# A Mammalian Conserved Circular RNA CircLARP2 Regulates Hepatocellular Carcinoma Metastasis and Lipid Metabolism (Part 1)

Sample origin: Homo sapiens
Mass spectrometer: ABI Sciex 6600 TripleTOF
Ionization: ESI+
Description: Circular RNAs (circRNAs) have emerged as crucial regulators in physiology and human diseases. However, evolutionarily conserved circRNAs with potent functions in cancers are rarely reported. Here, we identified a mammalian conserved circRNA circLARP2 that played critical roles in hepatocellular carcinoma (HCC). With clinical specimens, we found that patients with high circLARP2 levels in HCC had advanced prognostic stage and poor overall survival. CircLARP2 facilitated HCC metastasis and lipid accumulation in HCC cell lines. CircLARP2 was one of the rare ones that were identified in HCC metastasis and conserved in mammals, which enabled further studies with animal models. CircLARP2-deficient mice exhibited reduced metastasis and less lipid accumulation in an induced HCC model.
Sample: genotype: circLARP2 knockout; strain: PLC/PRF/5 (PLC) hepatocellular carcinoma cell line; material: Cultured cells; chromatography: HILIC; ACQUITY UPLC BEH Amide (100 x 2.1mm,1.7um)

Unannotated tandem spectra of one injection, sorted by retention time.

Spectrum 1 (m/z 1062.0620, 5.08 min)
# mass	rel_int %
488.046	10
514.997	9
570.045	55
652.042	19
734.066	100
816.071	44
898.053	100
980.053	15
980.093	14
1062.056	11

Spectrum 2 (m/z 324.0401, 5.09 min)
# mass	rel_int %
160.035	100

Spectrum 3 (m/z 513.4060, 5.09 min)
# mass	rel_int %
104.991	100
128.954	9
128.965	2
160.026	4
160.042	4
184.966	2
186.990	5
187.005	4
242.022	2
292.963	5

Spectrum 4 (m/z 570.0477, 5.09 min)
# mass	rel_int %
160.035	57
242.040	8
268.987	1
324.042	100

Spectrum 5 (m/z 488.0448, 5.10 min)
# mass	rel_int %
104.994	6
160.033	100
186.995	3
242.040	6
324.040	6

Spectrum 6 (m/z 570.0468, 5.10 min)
# mass	rel_int %
160.033	47
186.995	1
242.035	8
268.999	2
324.042	100

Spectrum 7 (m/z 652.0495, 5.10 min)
# mass	rel_int %
160.035	14
242.038	3
269.001	3
324.040	100
406.047	2
488.047	3

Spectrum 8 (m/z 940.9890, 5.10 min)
# mass	rel_int %
284.977	11
432.998	31
448.970	44
515.011	89
530.988	100
597.000	26
612.982	83
679.024	21
694.998	56
776.979	22

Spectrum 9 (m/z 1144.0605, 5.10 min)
# mass	rel_int %
515.020	20
570.033	22
734.071	33
761.029	17
816.060	88
843.014	17
898.072	70
925.016	17
980.077	100
1062.080	29

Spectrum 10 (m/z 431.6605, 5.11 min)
# mass	rel_int %
174.016	100
347.994	100

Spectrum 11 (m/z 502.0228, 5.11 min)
# mass	rel_int %
104.991	12
160.030	20
174.014	22
186.990	16
195.996	23
256.018	20
268.996	11
277.999	100
338.026	8
360.007	9

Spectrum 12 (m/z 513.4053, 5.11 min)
# mass	rel_int %
128.952	100
160.044	100
292.958	50
292.975	100
292.989	50
324.032	50
324.047	50

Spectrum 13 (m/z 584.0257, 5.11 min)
# mass	rel_int %
160.030	16
186.991	18
195.998	11
256.011	13
269.006	42
277.999	100
324.034	13
338.019	59
359.991	79
442.003	62

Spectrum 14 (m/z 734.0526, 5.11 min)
# mass	rel_int %
160.033	9
268.999	7
324.039	100
406.035	15
432.983	3
433.021	5
488.056	48
514.994	3
515.023	3
570.042	18

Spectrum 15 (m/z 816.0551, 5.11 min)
# mass	rel_int %
269.003	21
324.039	74
406.046	12
433.009	15
488.046	100
515.017	18
570.063	80
597.007	4
652.054	8
652.090	5

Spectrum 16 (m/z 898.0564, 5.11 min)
# mass	rel_int %
269.003	6
324.039	15
406.046	3
433.003	10
488.046	26
515.023	11
570.052	100
652.054	16
679.005	3
734.036	9

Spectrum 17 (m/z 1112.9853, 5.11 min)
# mass	rel_int %
597.034	5
620.985	6
702.982	10
761.010	8
784.990	32
843.022	5
866.981	67
925.041	10
949.000	100
1031.009	57

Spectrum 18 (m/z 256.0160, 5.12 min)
# mass	rel_int %
84.962	9
104.990	14
112.955	14
174.014	100
195.992	42

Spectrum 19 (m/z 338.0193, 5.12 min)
# mass	rel_int %
104.994	16
174.014	100
195.994	90
278.008	3

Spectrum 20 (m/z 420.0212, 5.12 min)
# mass	rel_int %
84.966	2
104.992	24
160.039	3
174.016	94
187.003	14
195.992	100
256.024	26
269.001	2
277.997	67
338.011	2

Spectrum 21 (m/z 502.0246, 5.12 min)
# mass	rel_int %
104.992	35
160.030	3
174.012	24
186.995	18
195.996	25
256.022	24
269.001	4
278.001	100
338.024	8
360.007	9

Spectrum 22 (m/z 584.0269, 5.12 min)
# mass	rel_int %
174.018	6
186.997	7
195.996	7
256.015	15
268.996	14
277.999	100
324.042	2
338.021	42
360.002	60
442.000	49

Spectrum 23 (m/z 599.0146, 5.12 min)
# mass	rel_int %
104.990	9
186.997	24
188.004	6
189.001	10
268.999	100
270.004	25
271.003	51
292.968	3
350.994	3
435.006	7

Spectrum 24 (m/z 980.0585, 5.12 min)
# mass	rel_int %
269.003	27
433.003	39
488.043	35
515.020	59
570.049	91
652.061	100
679.020	20
734.055	73
816.056	40
843.026	28

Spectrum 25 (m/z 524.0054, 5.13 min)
# mass	rel_int %
104.992	2
174.010	1
187.001	2
195.994	32
268.987	2
268.996	2
277.139	2
277.996	100
360.002	33
442.006	2

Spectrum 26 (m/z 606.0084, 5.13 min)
# mass	rel_int %
186.999	2
195.998	14
268.987	4
269.012	3
277.139	2
278.001	100
358.880	2
360.002	100
442.017	47
523.987	4

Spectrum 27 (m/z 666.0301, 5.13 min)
# mass	rel_int %
186.999	3
256.020	4
268.996	9
278.003	25
338.016	33
360.004	36
420.031	3
442.003	100
502.027	3
524.007	28

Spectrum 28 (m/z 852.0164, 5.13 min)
# mass	rel_int %
195.996	2
277.989	2
360.015	4
442.012	35
524.010	80
604.134	2
606.001	100
688.016	42
770.021	5
770.068	4

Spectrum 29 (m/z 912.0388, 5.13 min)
# mass	rel_int %
433.012	3
442.014	5
515.013	5
524.010	29
584.013	6
606.018	44
666.050	2
688.016	100
770.017	27
852.033	13

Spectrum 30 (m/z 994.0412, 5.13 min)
# mass	rel_int %
432.994	3
515.010	4
524.003	5
606.001	26
666.050	3
688.013	40
748.001	2
770.021	100
852.033	41
934.024	19

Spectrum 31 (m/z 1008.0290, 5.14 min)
# mass	rel_int %
433.006	16
515.003	67
516.015	60
597.013	24
598.002	22
679.012	52
680.019	100
762.017	43
843.029	17
844.013	68

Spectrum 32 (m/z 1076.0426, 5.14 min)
# mass	rel_int %
433.000	3
515.003	6
596.999	2
606.015	4
688.016	21
770.013	17
843.045	2
852.025	100
934.037	28
1016.037	35

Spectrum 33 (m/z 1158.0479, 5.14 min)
# mass	rel_int %
514.994	3
515.016	5
606.001	4
688.005	5
770.021	18
843.013	4
852.021	25
934.020	100
1016.019	46
1098.025	61

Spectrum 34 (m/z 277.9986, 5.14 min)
# mass	rel_int %
112.955	25
112.964	25
195.982	50
195.998	100
196.027	25

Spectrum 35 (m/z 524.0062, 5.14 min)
# mass	rel_int %
186.989	2
195.998	31
269.003	2
278.001	100
359.994	28
442.012	3

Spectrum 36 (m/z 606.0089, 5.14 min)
# mass	rel_int %
104.995	1
186.999	1
195.994	14
268.998	2
277.137	1
278.006	100
358.880	2
360.002	84
442.003	45
524.016	3

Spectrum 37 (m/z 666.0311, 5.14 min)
# mass	rel_int %
186.995	3
195.998	3
256.013	4
268.996	9
278.001	37
338.018	30
360.007	35
420.013	4
442.006	100
524.003	23

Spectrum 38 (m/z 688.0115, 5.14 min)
# mass	rel_int %
186.993	2
196.000	4
268.994	8
277.999	35
359.999	43
433.014	4
442.003	100
515.022	3
524.003	45
606.001	3

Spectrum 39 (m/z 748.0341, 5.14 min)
# mass	rel_int %
268.996	9
278.001	6
338.016	10
359.996	13
420.016	5
432.997	4
442.006	72
502.030	11
524.013	100
606.018	35

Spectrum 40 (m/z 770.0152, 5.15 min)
# mass	rel_int %
195.992	1
268.991	2
269.005	1
277.996	10
360.004	17
442.003	87
522.374	2
524.007	100
606.008	31
688.005	5

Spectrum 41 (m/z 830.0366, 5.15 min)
# mass	rel_int %
269.005	6
338.021	5
359.996	5
442.003	28
502.021	8
524.007	53
584.023	5
606.015	100
688.013	25
770.009	6

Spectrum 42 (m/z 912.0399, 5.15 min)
# mass	rel_int %
268.996	5
442.012	7
515.013	6
524.007	30
584.006	6
584.030	10
606.008	52
688.009	100
770.029	24
852.025	12

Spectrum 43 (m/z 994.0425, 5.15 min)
# mass	rel_int %
433.009	3
514.991	5
523.987	10
584.030	3
606.022	31
666.035	5
688.009	40
770.013	100
852.009	52
934.011	23

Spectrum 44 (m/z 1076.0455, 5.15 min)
# mass	rel_int %
269.008	2
433.006	2
515.016	4
523.987	2
606.001	4
688.016	20
770.009	16
852.029	100
934.016	25
1016.028	30

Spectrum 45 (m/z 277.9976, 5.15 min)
# mass	rel_int %
112.964	47
196.000	100

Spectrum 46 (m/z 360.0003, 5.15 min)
# mass	rel_int %
112.953	6
196.000	100

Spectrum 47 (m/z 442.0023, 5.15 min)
# mass	rel_int %
84.962	2
187.001	4
187.992	2
196.000	100
268.987	2
277.121	2
278.011	54
360.165	2

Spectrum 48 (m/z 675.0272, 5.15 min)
# mass	rel_int %
104.991	12
186.993	12
268.999	79
369.011	39
433.015	33
450.970	24
450.988	100
524.004	18
533.014	51
533.027	24

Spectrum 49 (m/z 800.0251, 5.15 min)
# mass	rel_int %
268.999	100
269.017	25
433.015	25
442.006	16
494.044	33
494.065	16
514.975	16
514.997	16
515.020	16
606.026	25

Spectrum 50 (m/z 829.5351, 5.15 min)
# mass	rel_int %
268.996	11
359.997	7
433.000	10
441.997	39
502.034	11
524.010	61
584.030	10
606.005	100
688.017	27
770.006	9

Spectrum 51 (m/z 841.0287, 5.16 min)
# mass	rel_int %
269.003	100
351.023	40
432.997	80
514.988	40
523.994	40
524.026	80
594.927	40
605.987	80
606.015	60
615.015	60

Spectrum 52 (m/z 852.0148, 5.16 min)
# mass	rel_int %
269.017	2
277.989	2
277.999	3
359.994	6
433.003	3
442.006	36
524.013	77
606.012	100
688.013	41
770.010	11

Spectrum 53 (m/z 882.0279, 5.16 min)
# mass	rel_int %
186.993	35
269.003	100
350.999	35
433.006	70
442.012	53
494.053	53
515.010	70
523.988	70
524.000	70
606.005	70

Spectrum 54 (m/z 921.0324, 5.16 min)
# mass	rel_int %
186.997	28
268.996	97
433.018	75
515.013	100
597.027	42
679.034	35
696.999	89
779.009	68
860.983	35
861.016	64

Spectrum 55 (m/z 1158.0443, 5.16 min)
# mass	rel_int %
268.989	3
515.010	4
606.005	4
687.988	6
688.028	7
770.018	18
852.034	23
934.029	100
1016.029	42
1098.026	61

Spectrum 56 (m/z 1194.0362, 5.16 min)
# mass	rel_int %
268.989	60
433.003	48
515.007	100
597.027	48
679.016	60
761.040	63
843.026	60
925.024	83
1007.033	60
1016.034	60

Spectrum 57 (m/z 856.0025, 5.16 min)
# mass	rel_int %
104.994	35
186.993	35
268.992	100
270.002	35
432.989	71
433.009	35
456.958	35
514.985	35
515.010	53
515.996	35

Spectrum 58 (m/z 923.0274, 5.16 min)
# mass	rel_int %
268.994	80
269.008	20
433.006	100
515.010	80
516.028	60
594.941	40
596.993	40
676.978	40
852.030	40
861.036	40

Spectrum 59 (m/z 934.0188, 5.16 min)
# mass	rel_int %
268.999	3
360.002	2
433.006	4
442.015	14
524.004	35
606.015	100
688.017	83
770.026	54
851.985	13
852.058	9

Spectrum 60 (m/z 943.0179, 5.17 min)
# mass	rel_int %
432.991	51
514.994	67
532.994	51
614.976	67
615.032	51
696.988	98
697.018	100
778.989	84
861.003	84
861.065	67
